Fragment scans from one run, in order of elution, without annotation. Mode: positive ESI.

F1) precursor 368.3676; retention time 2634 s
  (297.2213 1.000)
  (315.2433 0.061)
  (332.3653 0.051)
  (333.3852 0.049)
  (350.2759 0.341)
  (351.2893 0.495)

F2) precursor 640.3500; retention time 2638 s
  (311.2428 0.061)
  (424.4402 0.055)
  (433.2546 0.118)
  (434.1870 0.130)
  (528.3339 0.057)
  (583.3387 0.419)
  (584.3089 1.000)
  (605.5878 0.071)
  (622.4751 0.136)
  (623.3942 0.863)

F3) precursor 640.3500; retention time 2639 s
  (311.2133 0.045)
  (388.3003 0.043)
  (433.2690 0.181)
  (434.1365 0.091)
  (528.3299 0.051)
  (583.2253 0.350)
  (584.3144 1.000)
  (595.5383 0.052)
  (622.4158 0.144)
  (623.3332 0.908)

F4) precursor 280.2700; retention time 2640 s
  (95.0866 0.052)
  (109.1023 0.056)
  (123.1181 0.047)
  (128.1083 0.040)
  (142.1241 0.041)
  (165.1655 0.043)
  (179.1812 0.042)
  (245.2290 0.302)
  (263.2397 0.520)
  (280.2665 1.000)

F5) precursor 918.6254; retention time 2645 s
  (311.2835 0.054)
  (589.7142 0.070)
  (621.3496 1.000)
  (637.2816 0.276)
  (658.5409 0.064)
  (728.4493 0.060)
  (833.6869 0.056)
  (900.5701 0.152)
  (901.5247 0.106)
  (903.9227 0.064)

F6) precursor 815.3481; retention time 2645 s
  (116.9691 0.297)
  (117.0560 0.053)
  (184.0750 0.125)
  (195.0379 1.000)
  (311.2974 0.124)

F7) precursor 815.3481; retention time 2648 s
  (195.0647 1.000)
  (219.1976 0.051)
  (311.2659 0.106)
  (630.4574 0.041)
  (797.6918 0.072)
  (798.7007 0.044)

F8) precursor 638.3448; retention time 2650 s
  (393.0921 0.080)
  (394.0937 0.069)
  (509.1733 0.053)
  (525.1838 0.087)
  (526.1884 0.275)
  (581.2495 0.125)
  (582.2517 1.000)

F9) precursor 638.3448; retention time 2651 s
  (581.3088 0.152)
  (582.2851 1.000)
  (621.3458 0.650)

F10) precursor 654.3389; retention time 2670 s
  (190.0883 0.063)
  (311.2976 1.000)
  (329.1015 0.044)
  (409.0670 0.083)
  (410.0703 0.050)
  (541.1627 0.073)
  (542.1655 0.194)
  (598.2292 0.235)

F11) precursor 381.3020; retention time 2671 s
  (261.2422 0.047)
  (283.2061 0.069)
  (309.2443 0.172)
  (324.3606 0.050)
  (325.3285 0.053)
  (327.3490 0.082)
  (335.3280 0.049)
  (345.3259 0.214)
  (362.3559 0.076)
  (363.3276 1.000)

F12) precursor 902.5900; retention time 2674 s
  (311.3847 0.109)
  (558.4280 0.083)
  (602.6083 0.100)
  (603.6570 1.000)
  (604.8132 0.070)
  (629.6285 0.079)
  (847.4661 0.081)
  (857.6512 0.083)
  (871.3625 0.071)
  (885.7074 0.346)

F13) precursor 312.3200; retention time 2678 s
  (275.3086 0.058)
  (276.3116 0.104)
  (277.2945 0.492)
  (294.2952 0.182)
  (295.2766 1.000)

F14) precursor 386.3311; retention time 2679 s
  (120.1031 0.105)
  (191.9120 0.054)
  (233.0412 0.070)
  (311.0867 1.000)
  (312.3268 0.064)
  (315.2539 0.069)
  (323.6959 0.055)
  (326.1841 0.361)
  (346.9557 0.056)
  (368.3447 0.094)

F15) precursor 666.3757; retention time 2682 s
  (271.2083 0.062)
  (279.1171 0.086)
  (335.1804 0.099)
  (433.1584 0.045)
  (453.1272 0.072)
  (509.1904 0.383)
  (565.2539 0.167)
  (621.3165 1.000)

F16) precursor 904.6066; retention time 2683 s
  (341.3812 0.120)
  (582.4133 0.091)
  (604.7236 0.207)
  (605.7147 0.292)
  (819.5668 0.309)
  (848.5131 0.090)
  (869.6595 0.109)
  (886.6686 0.151)
  (887.7770 1.000)
  (904.6105 0.756)

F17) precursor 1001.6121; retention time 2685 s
  (319.7662 0.287)
  (407.4416 0.201)
  (532.1846 0.203)
  (567.9537 0.234)
  (628.8548 0.228)
  (643.3181 1.000)
  (770.5660 0.282)
  (957.6830 0.605)
  (962.2355 0.199)
  (983.6676 0.393)

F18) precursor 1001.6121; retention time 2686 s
  (365.3546 0.359)
  (380.3580 0.408)
  (483.4686 0.327)
  (643.4182 1.000)
  (674.7327 0.651)
  (892.8213 0.350)
  (916.7271 0.633)
  (941.2351 0.489)
  (944.4941 0.327)
  (965.8236 0.488)

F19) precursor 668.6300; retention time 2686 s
  (336.1837 0.049)
  (510.1941 0.114)
  (511.1962 0.164)
  (566.2557 0.059)
  (567.2599 0.129)
  (622.3195 0.115)
  (623.3231 1.000)

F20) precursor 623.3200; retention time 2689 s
  (147.1183 0.044)
  (148.1215 0.024)
  (189.1655 0.021)
  (244.9998 0.040)
  (377.0947 0.023)
  (378.0986 0.037)
  (433.1584 0.143)
  (434.1615 0.269)
  (435.1642 0.136)
  (623.3235 1.000)

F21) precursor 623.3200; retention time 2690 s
  (377.1629 0.101)
  (378.1035 0.099)
  (417.1695 0.217)
  (433.1764 0.640)
  (434.1852 1.000)
  (435.1681 0.240)
  (510.2133 0.303)
  (511.2427 0.350)
  (566.3283 0.385)
  (567.2826 0.897)

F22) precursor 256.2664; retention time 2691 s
  (126.1226 0.690)
  (129.1104 0.302)
  (138.0912 0.528)
  (181.1327 0.761)
  (199.1908 0.934)
  (211.2708 0.556)
  (224.2775 0.435)
  (228.2550 0.332)
  (238.2267 0.782)
  (239.1289 1.000)

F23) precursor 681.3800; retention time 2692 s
  (310.1190 0.152)
  (311.2248 0.184)
  (323.2717 0.324)
  (497.1428 0.105)
  (553.3221 0.135)
  (559.1109 0.166)
  (622.3361 1.000)
  (623.0687 0.249)
  (625.4792 0.141)
  (663.6005 0.446)

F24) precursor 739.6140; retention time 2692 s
  (191.1454 0.172)
  (213.1271 0.592)
  (214.1304 0.244)
  (219.1770 0.126)
  (304.0943 0.130)
  (522.2592 0.159)
  (532.2812 0.544)
  (533.2863 1.000)
  (549.2836 0.341)
  (683.3519 0.144)

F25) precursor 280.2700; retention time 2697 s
  (95.0866 0.102)
  (109.1024 0.112)
  (114.0926 0.071)
  (123.1181 0.082)
  (149.1340 0.067)
  (163.1499 0.069)
  (165.1654 0.076)
  (245.2291 0.483)
  (263.2397 0.712)
  (280.2666 1.000)

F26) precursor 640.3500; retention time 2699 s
  (433.2831 0.101)
  (434.1972 0.125)
  (583.1941 0.273)
  (584.2368 0.744)
  (622.4600 0.101)
  (623.3883 1.000)

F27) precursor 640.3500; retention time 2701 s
  (311.3705 0.048)
  (433.1866 0.094)
  (434.1353 0.102)
  (577.5234 0.064)
  (582.6284 0.042)
  (583.3706 0.250)
  (584.2887 0.780)
  (622.5580 0.191)
  (623.3616 1.000)

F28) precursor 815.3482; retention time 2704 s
  (116.9691 0.275)
  (184.0751 0.112)
  (195.0379 1.000)

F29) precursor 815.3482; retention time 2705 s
  (184.0478 0.044)
  (194.9721 1.000)
  (457.3064 0.059)
  (755.6359 0.109)
  (797.5880 0.041)

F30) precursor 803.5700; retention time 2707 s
  (219.1299 1.000)
  (220.1293 0.746)
  (221.1981 0.160)
  (413.3593 0.235)
  (562.3503 0.072)
  (729.4978 0.095)
  (730.4933 0.118)
  (785.1721 0.087)
  (786.0347 0.176)
  (786.6370 0.370)

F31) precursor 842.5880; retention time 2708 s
  (483.0191 0.469)
  (571.8206 0.371)
  (580.9721 0.482)
  (585.6039 0.346)
  (623.3646 0.341)
  (722.3459 0.705)
  (782.4296 0.404)
  (786.5365 0.371)
  (824.5220 0.778)
  (825.4855 1.000)

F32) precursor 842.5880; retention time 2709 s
  (587.4857 0.551)
  (624.4497 1.000)
  (730.7324 0.378)
  (784.5610 0.432)
  (787.4941 0.521)
  (798.3049 0.441)
  (799.4324 0.561)
  (807.6736 0.536)
  (824.5594 0.967)
  (825.3728 0.491)

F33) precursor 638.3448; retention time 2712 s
  (393.0910 0.084)
  (394.0936 0.084)
  (525.1843 0.080)
  (526.1888 0.263)
  (581.2493 0.146)
  (582.2521 1.000)

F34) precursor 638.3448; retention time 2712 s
  (526.2554 0.050)
  (581.3298 0.152)
  (582.3050 1.000)
  (583.3892 0.044)
  (621.3690 0.762)

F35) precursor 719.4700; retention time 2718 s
  (184.0752 1.000)
  (191.1453 0.524)
  (192.1481 0.492)
  (247.1372 0.189)
  (385.4252 0.177)
  (493.6828 0.181)
  (500.2803 0.229)
  (501.2815 0.382)
  (520.9844 0.179)
  (599.7593 0.208)

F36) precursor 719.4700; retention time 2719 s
  (191.0310 0.041)
  (533.2538 0.041)
  (534.3266 0.046)
  (645.6248 0.043)
  (646.4446 0.250)
  (702.3730 1.000)

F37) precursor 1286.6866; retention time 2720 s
  (651.2975 0.174)
  (667.5509 0.089)
  (683.2185 1.000)
  (785.3710 0.161)
  (827.4919 0.108)
  (890.4298 0.138)
  (1204.9974 0.052)
  (1242.7633 0.091)

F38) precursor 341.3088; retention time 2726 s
  (83.0845 0.138)
  (95.0731 0.262)
  (97.1043 0.307)
  (109.0697 0.218)
  (111.0781 0.178)
  (123.1037 0.220)
  (137.0729 0.150)
  (267.2029 0.475)
  (285.2527 1.000)
  (341.3042 0.396)

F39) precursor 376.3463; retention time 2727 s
  (91.0554 0.147)
  (117.0102 0.057)
  (147.0222 0.091)
  (151.0168 0.064)
  (165.0331 0.060)
  (223.0548 0.062)
  (244.9993 0.232)
  (263.0544 0.070)
  (320.1171 0.249)
  (321.0315 1.000)

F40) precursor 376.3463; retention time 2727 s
  (151.0627 0.055)
  (319.0042 0.084)
  (320.1909 0.307)
  (321.0576 1.000)
  (341.4069 0.064)
  (358.3066 0.185)
  (359.3430 0.438)

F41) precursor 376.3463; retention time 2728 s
  (151.0717 0.048)
  (279.1403 0.051)
  (319.2531 0.063)
  (320.1103 0.233)
  (321.0221 1.000)
  (331.3493 0.072)
  (358.3215 0.199)
  (359.3388 0.427)
  (360.0902 0.046)

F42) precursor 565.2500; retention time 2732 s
  (271.1882 0.120)
  (279.1219 0.057)
  (282.2885 0.043)
  (335.1579 0.166)
  (453.0956 0.071)
  (509.2064 1.000)

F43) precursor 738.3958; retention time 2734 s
  (532.4307 0.078)
  (548.2382 1.000)
  (549.0505 0.045)
  (597.5193 0.063)
  (682.1626 0.445)
  (720.6924 0.054)

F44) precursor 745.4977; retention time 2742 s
  (191.0661 0.646)
  (219.1347 0.231)
  (410.1800 0.312)
  (508.2926 0.100)
  (532.2570 0.320)
  (588.3522 0.314)
  (604.6912 0.210)
  (644.3319 1.000)
  (699.7091 0.115)
  (700.4774 0.815)

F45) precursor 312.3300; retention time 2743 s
  (228.2655 0.042)
  (239.2606 0.094)
  (258.2528 0.134)
  (275.3310 0.048)
  (277.3070 0.499)
  (294.2944 0.145)
  (295.3058 1.000)

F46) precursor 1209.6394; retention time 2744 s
  (968.5070 0.043)
  (1006.4015 0.056)
  (1024.3472 0.373)
  (1062.4984 0.185)
  (1080.3837 1.000)
  (1136.5164 0.177)

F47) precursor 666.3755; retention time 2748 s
  (271.2087 0.067)
  (279.1172 0.085)
  (335.1806 0.106)
  (433.1593 0.041)
  (453.1280 0.065)
  (509.1904 0.386)
  (565.2535 0.165)
  (621.3169 1.000)

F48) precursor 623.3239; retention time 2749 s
  (147.1183 0.031)
  (148.1214 0.015)
  (245.0004 0.023)
  (295.1125 0.013)
  (377.0951 0.018)
  (378.0986 0.025)
  (433.1587 0.105)
  (434.1617 0.209)
  (435.1642 0.101)
  (623.3238 1.000)

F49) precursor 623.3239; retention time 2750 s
  (377.1001 0.109)
  (378.1178 0.100)
  (417.1724 0.362)
  (433.1726 0.606)
  (434.1537 1.000)
  (435.1449 0.236)
  (510.2013 0.247)
  (511.2396 0.241)
  (566.2911 0.342)
  (567.2918 0.582)

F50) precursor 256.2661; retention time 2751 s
  (88.0706 1.000)
  (116.1158 0.575)
  (124.1198 0.241)
  (128.0973 0.210)
  (130.0565 0.271)
  (132.1244 0.244)
  (195.2229 0.280)
  (196.1976 0.592)
  (206.1287 0.489)
  (220.2411 0.367)

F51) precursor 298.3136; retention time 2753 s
  (125.1501 0.056)
  (172.1664 0.063)
  (227.2345 0.055)
  (242.2678 0.075)
  (243.2718 0.068)
  (262.1875 0.212)
  (263.2831 0.128)
  (280.2341 1.000)
  (281.2314 0.603)
  (282.1440 0.054)

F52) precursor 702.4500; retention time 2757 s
  (146.9780 0.053)
  (163.0459 0.060)
  (184.0751 1.000)
  (185.0796 0.100)
  (313.2763 0.130)
  (339.2933 0.288)
  (537.3390 0.053)
  (546.6438 0.056)
  (648.4265 0.060)
  (702.4449 0.423)

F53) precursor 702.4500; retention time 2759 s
  (184.1172 0.351)
  (339.3874 0.499)
  (364.2133 1.000)
  (390.3661 0.816)
  (484.3787 0.138)
  (561.5964 0.118)
  (657.6178 0.156)
  (684.5346 0.797)
  (685.5324 0.411)
  (693.3519 0.179)

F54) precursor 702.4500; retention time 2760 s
  (184.1398 0.204)
  (339.3179 0.463)
  (364.2645 1.000)
  (390.3055 0.589)
  (484.3994 0.143)
  (561.5654 0.156)
  (644.5670 0.238)
  (657.3161 0.178)
  (684.6550 0.734)
  (685.5898 0.229)

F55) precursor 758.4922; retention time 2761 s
  (184.0538 1.000)
  (281.0916 0.097)
  (312.3424 0.055)
  (503.2043 0.072)
  (583.2925 0.150)
  (617.6816 0.107)
  (638.4663 0.061)
  (639.4495 0.517)
  (702.4949 0.070)
  (741.5898 0.092)

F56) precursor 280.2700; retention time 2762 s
  (95.0866 0.061)
  (109.1024 0.069)
  (114.0926 0.046)
  (123.1182 0.049)
  (128.1083 0.048)
  (151.1498 0.043)
  (165.1656 0.057)
  (245.2291 0.343)
  (263.2398 0.551)
  (280.2666 1.000)

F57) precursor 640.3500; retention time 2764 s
  (433.1931 0.072)
  (434.2192 0.110)
  (583.3220 0.125)
  (584.3799 0.655)
  (621.5741 0.047)
  (623.2848 1.000)

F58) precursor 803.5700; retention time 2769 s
  (203.1190 0.087)
  (204.1734 0.045)
  (219.1278 1.000)
  (220.1396 0.913)
  (221.1344 0.223)
  (730.5186 0.151)
  (785.2325 0.050)
  (786.4628 0.562)

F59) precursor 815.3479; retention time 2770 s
  (116.9693 0.260)
  (184.0753 0.657)
  (185.0786 0.056)
  (195.0381 1.000)
  (219.1767 0.115)

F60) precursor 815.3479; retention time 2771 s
  (184.0356 0.124)
  (194.9632 1.000)
  (219.1445 0.074)
  (556.2311 0.106)
  (597.5936 0.041)
  (612.4095 0.057)
  (630.6117 0.068)
  (797.6537 0.073)

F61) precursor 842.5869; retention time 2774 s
  (405.2786 0.176)
  (489.0592 0.162)
  (655.8318 0.222)
  (657.6927 0.222)
  (722.5253 0.440)
  (786.5890 0.331)
  (807.7062 0.479)
  (823.9995 0.286)
  (824.7328 1.000)
  (825.7637 0.315)

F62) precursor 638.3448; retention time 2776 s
  (311.2986 0.047)
  (337.0266 0.091)
  (393.0901 0.110)
  (394.0937 0.097)
  (509.1791 0.047)
  (525.1843 0.107)
  (526.1884 0.321)
  (581.2457 0.141)
  (582.2514 1.000)

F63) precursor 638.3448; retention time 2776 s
  (581.3174 0.117)
  (582.3113 0.734)
  (621.3318 1.000)

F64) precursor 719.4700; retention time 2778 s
  (135.0813 0.096)
  (136.0839 0.074)
  (184.0752 0.257)
  (191.1451 1.000)
  (192.1484 0.729)
  (193.1504 0.124)
  (235.8226 0.053)
  (297.2376 0.055)
  (494.1783 0.054)
  (606.4293 0.052)

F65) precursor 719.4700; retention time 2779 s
  (534.3007 0.041)
  (645.4832 0.072)
  (646.3813 0.237)
  (700.7690 0.043)
  (701.7765 0.116)
  (702.4563 1.000)

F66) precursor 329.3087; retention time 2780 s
  (98.9853 1.000)
  (113.9817 0.070)
  (147.1181 0.081)
  (163.1498 0.062)
  (174.9926 0.105)
  (176.9921 0.068)
  (189.7988 0.059)
  (195.0381 0.227)
  (254.2343 0.070)
  (268.2656 0.254)

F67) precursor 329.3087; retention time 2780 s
  (175.0252 0.069)
  (177.1299 0.062)
  (250.9569 0.265)
  (252.9673 0.427)
  (257.2174 0.134)
  (268.2293 0.141)
  (294.3440 0.040)
  (311.2621 1.000)
  (312.2125 0.071)

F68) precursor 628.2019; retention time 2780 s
  (109.1026 0.141)
  (283.2656 0.147)
  (294.3507 0.122)
  (341.3080 0.205)
  (344.1965 1.000)
  (359.8334 0.116)
  (362.2088 0.555)
  (391.2043 0.113)
  (447.2738 0.332)
  (452.9774 0.246)

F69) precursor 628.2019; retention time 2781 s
  (222.9813 0.119)
  (341.2580 1.000)
  (342.3341 0.274)
  (344.1338 0.384)
  (371.1613 0.265)
  (445.2195 0.082)
  (592.9980 0.184)
  (609.6057 0.090)
  (610.6175 0.271)
  (611.4230 0.244)

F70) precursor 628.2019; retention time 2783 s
  (223.0726 0.144)
  (341.2957 1.000)
  (342.2872 0.265)
  (343.2466 0.126)
  (344.2199 0.519)
  (371.1303 0.381)
  (445.1237 0.282)
  (593.3584 0.121)
  (610.6056 0.383)
  (611.4922 0.372)

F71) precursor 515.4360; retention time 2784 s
  (425.3652 0.048)
  (443.3677 0.110)
  (457.4323 0.048)
  (459.3663 0.292)
  (470.4617 0.066)
  (480.5339 0.076)
  (497.4370 1.000)
  (498.3954 0.220)
  (499.5840 0.044)
  (507.0550 0.045)

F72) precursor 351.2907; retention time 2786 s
  (193.1278 0.064)
  (235.1338 0.072)
  (239.2592 0.079)
  (291.3344 0.098)
  (295.2613 0.089)
  (315.3729 0.236)
  (323.3647 0.109)
  (333.2969 1.000)
  (334.3600 0.179)
  (351.2880 0.565)

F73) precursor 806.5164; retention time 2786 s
  (152.0082 0.058)
  (184.0753 0.084)
  (219.1765 0.042)
  (241.1588 0.040)
  (370.1776 0.203)
  (588.3470 0.155)
  (806.5157 1.000)

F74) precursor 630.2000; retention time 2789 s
  (345.2833 0.292)
  (346.1838 0.793)
  (371.2834 0.365)
  (373.1424 0.671)
  (567.4936 0.332)
  (594.7672 0.350)
  (595.4467 0.725)
  (611.3754 0.435)
  (612.6663 1.000)
  (613.4979 0.703)

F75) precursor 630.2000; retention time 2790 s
  (341.3686 0.447)
  (345.3004 0.431)
  (346.2117 0.807)
  (373.1447 0.573)
  (447.2556 0.383)
  (495.5879 0.300)
  (567.6302 0.423)
  (595.2980 0.520)
  (612.6603 1.000)
  (613.5249 0.784)

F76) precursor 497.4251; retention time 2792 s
  (353.2767 0.094)
  (407.3595 0.111)
  (425.3360 1.000)
  (479.3845 0.466)

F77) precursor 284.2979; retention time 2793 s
  (88.1125 0.164)
  (102.1136 0.064)
  (135.1375 0.098)
  (172.1716 0.079)
  (186.2402 0.055)
  (242.2115 0.064)
  (247.2842 0.113)
  (249.2980 0.410)
  (266.2629 0.162)
  (267.2625 1.000)

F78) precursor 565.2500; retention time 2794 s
  (215.1164 0.045)
  (241.2438 0.040)
  (271.2345 0.119)
  (279.1772 0.051)
  (309.3156 0.046)
  (335.1817 0.175)
  (453.1458 0.073)
  (509.2338 1.000)

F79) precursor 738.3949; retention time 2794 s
  (155.1492 0.052)
  (184.0746 0.063)
  (191.1451 0.115)
  (213.1258 0.122)
  (229.1011 0.221)
  (333.7491 0.056)
  (417.8047 0.051)
  (532.2935 0.083)
  (548.2673 0.283)
  (738.3967 1.000)

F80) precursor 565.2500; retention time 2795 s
  (215.0846 0.043)
  (271.1985 0.121)
  (279.0723 0.060)
  (281.2827 0.047)
  (335.1546 0.171)
  (453.1657 0.091)
  (509.2227 1.000)

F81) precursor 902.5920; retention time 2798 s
  (577.5208 0.066)
  (602.8724 0.112)
  (603.6924 1.000)
  (604.4597 0.086)
  (630.1202 0.054)
  (842.5752 0.044)
  (845.7593 0.043)
  (846.9076 0.055)
  (884.8475 0.059)
  (885.9452 0.147)

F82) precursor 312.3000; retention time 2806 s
  (125.1644 0.041)
  (138.1516 0.046)
  (220.2114 0.048)
  (222.2331 0.078)
  (238.2478 0.078)
  (239.2509 0.306)
  (240.2063 1.000)
  (257.2322 0.148)
  (258.2421 0.420)
  (295.2349 0.051)

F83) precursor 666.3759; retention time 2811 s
  (271.2085 0.071)
  (279.1173 0.082)
  (335.1805 0.111)
  (433.1587 0.046)
  (453.1267 0.071)
  (509.1904 0.396)
  (565.2538 0.165)
  (621.3167 1.000)

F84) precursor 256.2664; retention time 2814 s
  (102.0430 0.311)
  (116.1028 0.156)
  (180.1189 0.233)
  (200.2327 0.326)
  (201.1992 0.147)
  (210.2581 0.128)
  (221.1032 0.122)
  (229.2100 0.190)
  (238.1812 1.000)
  (239.1335 0.353)

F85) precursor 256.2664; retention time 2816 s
  (71.0754 0.162)
  (130.0735 0.137)
  (137.1489 0.129)
  (157.1584 0.119)
  (188.1873 0.234)
  (220.2033 0.211)
  (227.2580 0.132)
  (228.2113 0.366)
  (238.2280 1.000)
  (239.2702 0.572)

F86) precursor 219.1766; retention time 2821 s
  (109.0737 0.194)
  (135.1063 0.157)
  (140.9571 1.000)
  (149.1878 0.256)
  (159.0943 0.190)
  (163.1128 0.428)
  (177.1993 0.261)
  (191.1553 0.253)
  (201.0305 0.165)
  (203.2066 0.312)

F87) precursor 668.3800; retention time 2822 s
  (279.1173 0.047)
  (280.1208 0.058)
  (336.1838 0.055)
  (454.1309 0.055)
  (455.1331 0.052)
  (510.1936 0.174)
  (511.1963 0.283)
  (567.2596 0.106)
  (622.3193 0.113)
  (623.3233 1.000)

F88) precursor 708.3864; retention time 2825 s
  (621.3948 1.000)
  (663.4724 0.604)
  (667.2705 0.079)

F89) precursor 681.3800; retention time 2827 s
  (397.2220 0.140)
  (406.8675 0.062)
  (423.3715 0.056)
  (607.4661 0.073)
  (621.4030 0.247)
  (622.4226 1.000)
  (625.3455 0.084)
  (639.6143 0.053)
  (646.3697 0.072)
  (663.4356 0.168)

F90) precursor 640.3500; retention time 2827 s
  (117.0560 0.271)
  (311.2979 0.656)
  (312.3014 0.877)
  (313.3043 0.333)
  (387.1984 0.144)
  (434.1625 0.176)
  (527.1948 0.122)
  (528.1959 0.162)
  (583.2550 0.303)
  (584.2576 1.000)

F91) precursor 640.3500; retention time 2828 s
  (311.2533 0.322)
  (312.3288 0.414)
  (313.3236 0.082)
  (433.1783 0.079)
  (434.2175 0.149)
  (582.3666 0.059)
  (583.2835 0.307)
  (584.2543 1.000)
  (622.4919 0.170)
  (623.4502 0.996)

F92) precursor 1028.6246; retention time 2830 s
  (405.4316 0.569)
  (407.2687 0.434)
  (488.9867 0.346)
  (654.5217 0.373)
  (669.8998 0.356)
  (744.6152 0.368)
  (790.6780 0.411)
  (822.4823 0.370)
  (946.6083 0.522)
  (1011.0676 1.000)

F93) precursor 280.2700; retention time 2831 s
  (95.0866 0.057)
  (109.1024 0.059)
  (123.1181 0.052)
  (128.1083 0.040)
  (149.1340 0.043)
  (165.1655 0.048)
  (179.1812 0.044)
  (245.2291 0.331)
  (263.2397 0.542)
  (280.2666 1.000)

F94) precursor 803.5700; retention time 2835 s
  (219.1615 0.535)
  (220.1546 0.439)
  (221.2184 0.143)
  (413.3087 1.000)
  (730.6190 0.045)
  (786.4420 0.303)

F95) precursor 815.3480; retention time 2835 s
  (116.9692 0.250)
  (184.0753 0.141)
  (195.0381 1.000)
  (219.1759 0.042)

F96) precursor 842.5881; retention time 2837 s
  (416.4763 0.415)
  (594.7550 0.556)
  (624.3464 0.622)
  (657.6481 0.414)
  (716.8832 0.486)
  (786.5146 0.895)
  (806.7906 0.466)
  (823.7321 0.412)
  (824.6603 0.857)
  (825.5397 1.000)

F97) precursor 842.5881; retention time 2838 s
  (481.8934 0.528)
  (585.5850 0.337)
  (637.4590 0.487)
  (782.8921 0.513)
  (786.6554 0.561)
  (788.8635 0.351)
  (793.8225 0.406)
  (824.5698 1.000)
  (825.3817 0.778)
  (826.0797 0.561)

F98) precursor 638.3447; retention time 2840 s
  (311.2971 0.085)
  (393.0912 0.107)
  (394.0956 0.068)
  (525.1888 0.096)
  (526.1880 0.241)
  (581.2474 0.148)
  (582.2515 1.000)

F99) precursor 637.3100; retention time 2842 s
  (393.0906 0.057)
  (525.1856 0.187)
  (581.2493 1.000)
  (637.3121 0.393)

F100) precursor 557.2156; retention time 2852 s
  (183.0919 0.113)
  (339.9077 0.119)
  (538.7578 0.059)
  (540.1179 1.000)

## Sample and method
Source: Mus musculus
Instrument: LTQ Orbitrap Velos
Preparation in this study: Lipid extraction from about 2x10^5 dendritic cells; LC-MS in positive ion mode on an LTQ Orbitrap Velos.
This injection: method: lipidomics, positive mode, LTQ Orbitrap Velos; treatment: West Nile virus wild type (WNV-NY); material: dendritic cells; time: 4 h
Title: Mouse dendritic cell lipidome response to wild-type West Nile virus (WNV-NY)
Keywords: omics, proteomics, West Nile virus
